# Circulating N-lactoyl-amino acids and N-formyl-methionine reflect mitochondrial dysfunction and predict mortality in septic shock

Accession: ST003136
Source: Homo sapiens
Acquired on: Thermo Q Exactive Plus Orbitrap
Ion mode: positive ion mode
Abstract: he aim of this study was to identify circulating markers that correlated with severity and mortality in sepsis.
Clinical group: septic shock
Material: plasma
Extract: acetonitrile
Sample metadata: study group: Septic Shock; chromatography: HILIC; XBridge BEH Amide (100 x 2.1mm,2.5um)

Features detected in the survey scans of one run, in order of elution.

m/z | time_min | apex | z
172.097 | 5.27 | 6.1e4 | -
142.086 | 5.27 | 6.1e4 | -
477.213 | 5.27 | 5.7e4 | -
73.076 | 5.27 | 5.7e4 | -
225.207 | 5.27 | 5.5e4 | -
136.062 | 5.27 | 5.5e4 | -
139.098 | 5.27 | 4.9e4 | -
97.076 | 5.27 | 4.6e4 | -
122.071 | 5.27 | 4.5e4 | -
200.997 | 5.27 | 4.1e4 | -
334.140 | 5.29 | 8.5e5 | -
134.081 | 5.29 | 7.4e5 | -
215.139 | 5.29 | 6.9e5 | 1
205.119 | 5.29 | 4.3e5 | -
147.113 | 5.29 | 3.6e5 | -
170.092 | 5.29 | 2.5e5 | -
100.076 | 5.29 | 2.5e5 | -
75.055 | 5.29 | 2.5e5 | -
302.142 | 5.29 | 2.2e5 | -
193.064 | 5.29 | 1.9e5 | -
213.123 | 5.29 | 1.8e5 | -
85.040 | 5.29 | 1.7e5 | -
100.112 | 5.29 | 1.5e5 | -
252.143 | 5.29 | 1.5e5 | -
99.055 | 5.29 | 1.5e5 | -
194.102 | 5.29 | 1.5e5 | -
110.071 | 5.29 | 1.4e5 | -
362.151 | 5.29 | 1.3e5 | -
227.103 | 5.29 | 1.0e5 | -
146.081 | 5.29 | 9.4e4 | -
503.279 | 5.29 | 9.2e4 | -
104.992 | 5.29 | 7.9e4 | -
226.155 | 5.29 | 7.5e4 | -
90.091 | 5.29 | 6.7e4 | -
72.044 | 5.29 | 5.2e4 | -
388.074 | 5.31 | 5.8e5 | -
346.222 | 5.31 | 4.7e5 | 1
120.066 | 5.31 | 4.1e5 | -
432.064 | 5.31 | 3.8e5 | 1
230.186 | 5.31 | 2.9e5 | -
125.071 | 5.31 | 1.4e5 | -
161.092 | 5.33 | 5.7e5 | -
344.207 | 5.33 | 4.9e5 | 1
93.065 | 5.33 | 3.0e5 | -
123.078 | 5.33 | 2.3e5 | -
117.066 | 5.33 | 1.5e5 | -
187.144 | 5.33 | 9.1e4 | -
76.076 | 5.33 | 5.8e4 | -
88.022 | 5.33 | 4.5e4 | -
228.974 | 5.35 | 4.2e5 | -
279.048 | 5.35 | 2.4e5 | -
227.045 | 5.35 | 1.7e5 | -
446.136 | 5.35 | 1.0e5 | -
131.082 | 5.35 | 1.0e5 | -
143.082 | 5.38 | 5.5e5 | -
230.175 | 5.38 | 5.3e5 | -
282.903 | 5.38 | 2.1e5 | -
375.098 | 5.38 | 2.1e5 | -
382.860 | 5.38 | 6.6e4 | -
199.084 | 5.40 | 2.1e5 | -
78.956 | 5.40 | 1.9e5 | -
414.744 | 5.40 | 1.3e5 | -
179.982 | 5.41 | 1.1e6 | -
256.982 | 5.41 | 5.4e5 | -
267.111 | 5.41 | 3.9e5 | -
375.936 | 5.41 | 3.6e5 | -
232.074 | 5.41 | 2.4e5 | -
242.079 | 5.41 | 2.3e5 | -
454.832 | 5.41 | 2.3e5 | -
531.976 | 5.41 | 2.1e5 | -
510.741 | 5.41 | 2.0e5 | -
191.982 | 5.41 | 1.9e5 | -
279.110 | 5.41 | 1.7e5 | -
212.956 | 5.41 | 1.7e5 | -
304.061 | 5.41 | 1.0e5 | -
519.088 | 5.41 | 9.0e4 | -
402.098 | 5.41 | 8.6e4 | -
414.897 | 5.43 | 9.5e5 | 1
122.925 | 5.43 | 8.7e5 | -
220.901 | 5.43 | 5.9e5 | -
263.003 | 5.43 | 5.7e5 | -
244.948 | 5.43 | 4.6e5 | -
668.736 | 5.43 | 4.3e5 | 1
428.795 | 5.43 | 4.0e5 | -
532.806 | 5.43 | 3.9e5 | -
412.764 | 5.43 | 3.8e5 | -
570.762 | 5.43 | 3.8e5 | -
706.695 | 5.43 | 3.7e5 | 1
166.951 | 5.43 | 3.6e5 | -
376.806 | 5.43 | 3.5e5 | -
356.855 | 5.43 | 3.4e5 | -
136.958 | 5.43 | 3.3e5 | -
169.961 | 5.43 | 3.1e5 | -
632.760 | 5.43 | 3.0e5 | -
176.882 | 5.43 | 2.9e5 | -
629.806 | 5.43 | 2.2e5 | -
617.065 | 5.43 | 2.1e5 | -
534.786 | 5.43 | 2.1e5 | -
430.794 | 5.43 | 2.0e5 | -
84.911 | 5.43 | 1.6e5 | -
572.741 | 5.43 | 1.6e5 | -
634.761 | 5.43 | 1.5e5 | -
670.716 | 5.43 | 1.5e5 | -
414.762 | 5.43 | 1.5e5 | -
342.924 | 5.43 | 1.4e5 | -
476.763 | 5.43 | 1.2e5 | -
724.725 | 5.43 | 1.2e5 | -
338.850 | 5.43 | 1.0e5 | -
246.946 | 5.43 | 8.8e4 | -
276.908 | 5.43 | 7.9e4 | -
351.099 | 5.43 | 5.4e4 | -
136.933 | 5.45 | 8.0e5 | -
630.782 | 5.45 | 6.8e5 | 1
112.896 | 5.45 | 6.4e5 | -
512.874 | 5.45 | 5.1e5 | -
474.784 | 5.45 | 4.0e5 | -
136.995 | 5.45 | 3.9e5 | -
736.713 | 5.45 | 3.5e5 | -
687.725 | 5.45 | 3.2e5 | -
608.718 | 5.45 | 3.1e5 | -
768.714 | 5.45 | 3.0e5 | -
474.803 | 5.45 | 2.8e5 | -
136.930 | 5.45 | 2.7e5 | -
902.649 | 5.45 | 2.6e5 | 1
964.667 | 5.45 | 2.3e5 | -
158.021 | 5.45 | 2.0e5 | -
416.855 | 5.45 | 1.9e5 | -
770.693 | 5.45 | 1.8e5 | -
722.726 | 5.45 | 1.4e5 | -
136.964 | 5.45 | 1.4e5 | -
672.717 | 5.45 | 1.4e5 | -
512.739 | 5.45 | 8.8e4 | -
123.920 | 5.45 | 8.3e4 | -
281.090 | 5.45 | 8.1e4 | -
358.853 | 5.45 | 7.8e4 | -
237.040 | 5.45 | 7.5e4 | -
138.883 | 5.45 | 6.9e4 | -
630.823 | 5.47 | 1.1e6 | 1
374.809 | 5.47 | 9.6e5 | -
960.692 | 5.47 | 6.5e5 | 1
728.801 | 5.47 | 4.9e5 | -
804.672 | 5.47 | 4.5e5 | 1
716.747 | 5.47 | 4.0e5 | -
586.812 | 5.47 | 3.9e5 | -
610.851 | 5.47 | 3.8e5 | -
922.755 | 5.47 | 3.5e5 | -
785.702 | 5.47 | 2.9e5 | -
786.700 | 5.47 | 2.6e5 | -
835.688 | 5.47 | 2.6e5 | -
834.689 | 5.47 | 2.6e5 | -
637.740 | 5.47 | 2.5e5 | -
932.669 | 5.47 | 2.3e5 | -
534.805 | 5.47 | 2.3e5 | -
612.809 | 5.47 | 2.1e5 | -
854.658 | 5.47 | 2.0e5 | -
814.724 | 5.47 | 2.0e5 | -
855.656 | 5.47 | 1.8e5 | -
514.872 | 5.47 | 1.7e5 | -
434.849 | 5.47 | 1.5e5 | -
79.925 | 5.47 | 1.3e5 | -
836.676 | 5.47 | 1.2e5 | -
516.831 | 5.47 | 1.2e5 | -
658.702 | 5.47 | 1.2e5 | -
647.791 | 5.47 | 1.2e5 | -
121.916 | 5.47 | 1.2e5 | -
612.850 | 5.47 | 1.2e5 | -
982.651 | 5.47 | 1.1e5 | -
256.300 | 5.47 | 1.1e5 | -
806.804 | 5.47 | 9.5e4 | -
318.879 | 5.49 | 1.1e6 | 1
434.867 | 5.49 | 1.1e6 | 1
472.785 | 5.49 | 9.4e5 | -
630.802 | 5.49 | 8.4e5 | -
584.815 | 5.49 | 8.2e5 | -
962.691 | 5.49 | 7.7e5 | -
276.850 | 5.49 | 6.9e5 | -
194.905 | 5.49 | 6.0e5 | -
77.927 | 5.49 | 5.8e5 | -
388.860 | 5.49 | 5.6e5 | -
920.756 | 5.49 | 5.0e5 | -
376.825 | 5.49 | 4.8e5 | -
618.771 | 5.49 | 4.7e5 | 1
294.880 | 5.49 | 4.6e5 | -
766.713 | 5.49 | 4.6e5 | -
715.748 | 5.49 | 4.3e5 | -
717.745 | 5.49 | 4.2e5 | -
432.851 | 5.49 | 4.1e5 | -
336.853 | 5.49 | 4.1e5 | -
274.910 | 5.49 | 3.9e5 | -
617.771 | 5.49 | 3.3e5 | -
737.714 | 5.49 | 3.2e5 | -
735.716 | 5.49 | 3.1e5 | -
638.735 | 5.49 | 2.8e5 | -
784.705 | 5.49 | 2.8e5 | -
670.758 | 5.49 | 2.7e5 | -
109.917 | 5.49 | 2.6e5 | -
826.776 | 5.49 | 2.5e5 | -
236.903 | 5.49 | 2.5e5 | -
588.751 | 5.49 | 2.4e5 | -
572.761 | 5.49 | 2.4e5 | -
624.749 | 5.49 | 2.4e5 | -
390.858 | 5.49 | 2.4e5 | -
514.833 | 5.49 | 2.1e5 | -
696.779 | 5.49 | 2.1e5 | 1
610.716 | 5.49 | 2.1e5 | -
572.780 | 5.49 | 2.1e5 | -
526.772 | 5.49 | 2.1e5 | -
534.823 | 5.49 | 1.8e5 | -
308.850 | 5.49 | 1.8e5 | -
83.222 | 5.49 | 1.7e5 | -
434.829 | 5.49 | 1.6e5 | -
650.785 | 5.49 | 1.6e5 | -
124.923 | 5.49 | 1.4e5 | -
276.868 | 5.49 | 1.3e5 | -
333.097 | 5.49 | 1.3e5 | -
137.819 | 5.49 | 1.3e5 | -
74.083 | 5.49 | 1.1e5 | -
476.782 | 5.49 | 9.1e4 | -
138.919 | 5.51 | 9.9e5 | -
657.852 | 5.51 | 6.5e5 | -
121.923 | 5.51 | 4.9e5 | -
559.873 | 5.51 | 4.8e5 | -
695.783 | 5.51 | 2.7e5 | -
98.926 | 5.51 | 2.5e5 | -
894.749 | 5.51 | 2.3e5 | -
634.784 | 5.51 | 2.0e5 | -
793.760 | 5.51 | 1.8e5 | -
315.879 | 5.51 | 1.6e5 | -
222.900 | 5.51 | 1.4e5 | -
278.848 | 5.51 | 1.1e5 | -
132.066 | 5.53 | 1.1e6 | -
464.906 | 5.53 | 1.0e6 | -
589.911 | 5.53 | 7.9e5 | -
319.910 | 5.53 | 7.0e5 | -
756.838 | 5.53 | 6.5e5 | -
502.843 | 5.53 | 6.3e5 | -
207.977 | 5.53 | 5.3e5 | -
689.888 | 5.53 | 4.2e5 | -
136.949 | 5.53 | 4.1e5 | -
136.886 | 5.53 | 4.0e5 | -
758.839 | 5.53 | 3.7e5 | -
368.926 | 5.53 | 3.5e5 | -
854.815 | 5.53 | 3.1e5 | -
420.897 | 5.53 | 3.0e5 | -
79.990 | 5.53 | 2.6e5 | -
564.881 | 5.53 | 2.5e5 | -
114.893 | 5.53 | 2.1e5 | -
303.879 | 5.53 | 2.1e5 | -
403.854 | 5.53 | 1.7e5 | -
616.850 | 5.53 | 1.6e5 | -
657.828 | 5.53 | 1.3e5 | -
687.888 | 5.55 | 1.0e6 | -
494.944 | 5.55 | 9.2e5 | -
491.934 | 5.55 | 7.9e5 | -
398.965 | 5.55 | 7.5e5 | -
300.988 | 5.55 | 6.9e5 | -
395.955 | 5.55 | 6.5e5 | -
366.911 | 5.55 | 6.4e5 | -
297.978 | 5.55 | 6.3e5 | -
306.889 | 5.55 | 6.3e5 | -
324.918 | 5.55 | 5.8e5 | -
692.898 | 5.55 | 5.5e5 | -
401.856 | 5.55 | 5.4e5 | -
221.933 | 5.55 | 5.3e5 | -
292.970 | 5.55 | 5.1e5 | -
594.920 | 5.55 | 4.1e5 | -
406.864 | 5.55 | 3.9e5 | -
496.942 | 5.55 | 3.6e5 | -
600.819 | 5.55 | 3.6e5 | -
518.874 | 5.55 | 3.6e5 | -
562.863 | 5.55 | 3.5e5 | -
461.895 | 5.55 | 3.3e5 | -
464.887 | 5.55 | 3.0e5 | -
363.901 | 5.55 | 2.7e5 | -
362.855 | 5.55 | 2.6e5 | -
226.941 | 5.55 | 2.5e5 | -
504.841 | 5.55 | 2.5e5 | -
94.926 | 5.55 | 2.4e5 | -
406.845 | 5.55 | 2.4e5 | -
499.833 | 5.55 | 2.4e5 | -
348.957 | 5.55 | 2.3e5 | -
662.817 | 5.55 | 2.2e5 | -
176.865 | 5.55 | 2.1e5 | -
136.922 | 5.55 | 2.1e5 | -
321.909 | 5.55 | 1.9e5 | -
136.927 | 5.55 | 1.9e5 | -
504.822 | 5.55 | 1.9e5 | -
368.908 | 5.55 | 1.6e5 | -
94.925 | 5.55 | 9.8e4 | -
138.931 | 5.55 | 9.1e4 | -
308.984 | 5.57 | 1.1e6 | -
305.965 | 5.57 | 9.2e5 | -
213.005 | 5.57 | 8.1e5 | -
209.987 | 5.57 | 7.5e5 | -
152.022 | 5.57 | 7.4e5 | -
175.050 | 5.57 | 7.1e5 | -
343.981 | 5.57 | 6.6e5 | -
94.933 | 5.57 | 2.3e5 | -
248.002 | 5.57 | 2.0e5 | -
367.150 | 5.57 | 9.4e4 | -
155.041 | 5.59 | 5.1e5 | -
136.960 | 5.59 | 1.3e5 | -
241.095 | 5.61 | 8.2e5 | -
203.139 | 5.61 | 5.9e5 | -
405.079 | 5.61 | 4.6e5 | -
474.764 | 5.61 | 2.4e5 | -
94.933 | 5.61 | 2.1e5 | -
227.949 | 5.61 | 1.1e5 | -
115.029 | 5.61 | 8.4e4 | -
232.842 | 5.63 | 8.6e5 | -
314.787 | 5.63 | 8.4e5 | -
210.122 | 5.63 | 3.2e5 | -
278.830 | 5.63 | 2.1e5 | -
378.785 | 5.63 | 2.0e5 | -
414.744 | 5.63 | 1.9e5 | -
338.832 | 5.63 | 1.2e5 | -
208.119 | 5.65 | 8.0e5 | -
276.832 | 5.65 | 7.4e5 | -
379.286 | 5.65 | 6.5e5 | -
376.788 | 5.65 | 6.1e5 | -
370.230 | 5.65 | 5.6e5 | -
118.061 | 5.65 | 5.0e5 | -
178.951 | 5.65 | 3.7e5 | -
316.785 | 5.65 | 3.2e5 | -
234.840 | 5.65 | 3.0e5 | -
476.744 | 5.65 | 2.4e5 | -
370.754 | 5.65 | 2.3e5 | -
576.700 | 5.65 | 2.0e5 | -
478.742 | 5.65 | 1.2e5 | -
194.117 | 5.65 | 1.2e5 | -
201.066 | 5.65 | 1.1e5 | -
638.699 | 5.65 | 1.1e5 | -
152.037 | 5.65 | 9.8e4 | -
538.744 | 5.65 | 6.8e4 | -
237.181 | 5.67 | 6.2e5 | -
103.039 | 5.67 | 4.9e5 | -
111.148 | 5.67 | 4.9e5 | -
118.086 | 5.67 | 4.7e5 | -
323.217 | 5.67 | 4.0e5 | -
81.045 | 5.67 | 7.6e4 | -
163.110 | 5.69 | 1.0e6 | -
74.060 | 5.69 | 9.3e5 | -
229.155 | 5.69 | 4.5e5 | -
161.129 | 5.69 | 2.6e5 | -
180.003 | 5.71 | 1.0e6 | -
122.964 | 5.71 | 8.7e5 | -
274.910 | 5.71 | 5.5e5 | -
339.038 | 5.71 | 4.9e5 | -
83.060 | 5.71 | 2.8e5 | -
291.128 | 5.72 | 1.0e6 | -
718.948 | 5.72 | 1.0e6 | -
628.958 | 5.72 | 7.0e5 | -
357.157 | 5.72 | 6.3e5 | -
282.071 | 5.72 | 5.6e5 | -
734.922 | 5.72 | 4.5e5 | -
492.041 | 5.72 | 4.4e5 | -
558.937 | 5.72 | 4.0e5 | -
430.104 | 5.72 | 3.0e5 | -
575.976 | 5.74 | 1.1e6 | -
328.035 | 5.74 | 1.1e6 | -
616.977 | 5.74 | 1.0e6 | -
776.990 | 5.74 | 9.9e5 | -
134.019 | 5.74 | 9.0e5 | -
301.035 | 5.74 | 8.7e5 | -
90.977 | 5.74 | 8.3e5 | -
128.948 | 5.74 | 7.2e5 | -
288.079 | 5.74 | 6.8e5 | -
370.083 | 5.74 | 6.7e5 | -
698.981 | 5.74 | 6.5e5 | -
206.076 | 5.74 | 6.0e5 | -
800.951 | 5.74 | 6.0e5 | -
587.957 | 5.74 | 5.6e5 | -
858.993 | 5.74 | 5.6e5 | -
739.982 | 5.74 | 5.0e5 | -
298.025 | 5.74 | 4.7e5 | -
439.160 | 5.74 | 4.6e5 | -
882.954 | 5.74 | 4.4e5 | -
410.039 | 5.74 | 4.4e5 | -
156.042 | 5.74 | 4.0e5 | -
833.966 | 5.74 | 3.3e5 | -
135.003 | 5.74 | 2.9e5 | -
541.951 | 5.74 | 2.4e5 | -
307.971 | 5.76 | 1.1e6 | -
391.980 | 5.76 | 1.0e6 | -
75.444 | 5.76 | 9.8e5 | -
555.986 | 5.76 | 9.3e5 | -
535.497 | 5.76 | 8.8e5 | -
637.988 | 5.76 | 8.2e5 | -
241.998 | 5.76 | 8.1e5 | -
694.024 | 5.76 | 8.1e5 | -
576.499 | 5.76 | 8.0e5 | -
473.983 | 5.76 | 7.8e5 | -
860.037 | 5.76 | 7.3e5 | -
778.033 | 5.76 | 7.1e5 | -
78.046 | 5.76 | 6.8e5 | -
679.515 | 5.76 | 6.7e5 | -
389.973 | 5.76 | 6.5e5 | -
301.990 | 5.76 | 6.5e5 | -
553.980 | 5.76 | 6.3e5 | -
896.503 | 5.76 | 6.2e5 | -
